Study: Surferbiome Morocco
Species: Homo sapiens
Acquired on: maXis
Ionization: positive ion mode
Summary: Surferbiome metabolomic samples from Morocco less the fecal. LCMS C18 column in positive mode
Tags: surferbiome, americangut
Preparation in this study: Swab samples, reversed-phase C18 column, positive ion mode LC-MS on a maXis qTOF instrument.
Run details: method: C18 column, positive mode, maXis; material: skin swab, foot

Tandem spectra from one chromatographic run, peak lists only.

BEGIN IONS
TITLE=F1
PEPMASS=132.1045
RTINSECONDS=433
80.0939 8
86.0223 11
86.0975 38
86.1145 7
86.9040 3
87.1079 14
97.0125 14
111.0235 10
115.9787 8
117.9608 8
132.1028 100
END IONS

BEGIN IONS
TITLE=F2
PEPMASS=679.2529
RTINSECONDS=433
91.0570 4
103.0537 3
121.0683 3
184.0759 11
281.9584 3
337.1073 39
338.1073 8
365.1389 100
366.1412 25
367.1452 6
421.3066 3
444.3977 4
676.4927 5
677.4819 59
END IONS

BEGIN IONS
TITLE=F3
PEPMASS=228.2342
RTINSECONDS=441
105.0366 17
111.1261 18
116.1135 19
121.1010 16
127.1196 13
149.0109 14
149.0630 32
150.0707 16
173.1396 17
185.0800 13
191.1417 18
209.1505 16
210.1694 14
228.2352 100
END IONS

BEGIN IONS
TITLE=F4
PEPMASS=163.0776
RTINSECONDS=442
105.0360 90
106.0372 32
143.9565 34
145.9572 36
163.0742 100
END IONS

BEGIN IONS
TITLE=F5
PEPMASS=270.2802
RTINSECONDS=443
85.1029 10
97.0947 7
117.1095 10
119.0948 9
189.0821 9
191.0140 8
195.1377 7
211.2110 11
237.2225 7
243.2124 7
251.2037 7
253.0438 10
253.2589 7
270.2808 100
END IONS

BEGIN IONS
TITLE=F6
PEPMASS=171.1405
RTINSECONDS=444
98.9684 36
115.0792 32
153.0907 22
154.9706 34
171.1416 100
END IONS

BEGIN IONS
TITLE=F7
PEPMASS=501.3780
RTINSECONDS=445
123.0295 7
151.1004 6
153.0565 6
155.0921 7
221.1448 9
299.1835 6
307.1577 6
311.2729 7
427.3550 6
483.3622 8
498.3448 6
499.2095 6
499.4893 6
501.3767 100
END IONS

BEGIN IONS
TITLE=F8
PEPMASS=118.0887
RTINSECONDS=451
76.9812 6
94.9501 16
112.9228 11
118.0892 100
END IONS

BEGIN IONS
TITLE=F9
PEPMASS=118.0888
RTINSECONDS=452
115.0813 16
118.0880 100
END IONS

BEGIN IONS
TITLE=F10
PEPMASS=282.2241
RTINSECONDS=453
84.0919 6
89.0631 6
97.1025 6
125.1400 6
126.1020 7
134.0948 6
147.1195 7
210.1312 12
224.1521 6
263.0186 8
263.2378 16
264.2418 7
280.2022 6
282.2247 100
END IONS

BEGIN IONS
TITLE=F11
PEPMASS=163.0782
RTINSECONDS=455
84.9453 6
95.0587 14
105.0339 34
107.1105 20
124.0877 16
126.9605 21
163.0798 100
END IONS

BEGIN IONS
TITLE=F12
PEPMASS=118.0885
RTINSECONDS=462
81.8504 10
96.5198 15
114.6192 2
118.0879 100
END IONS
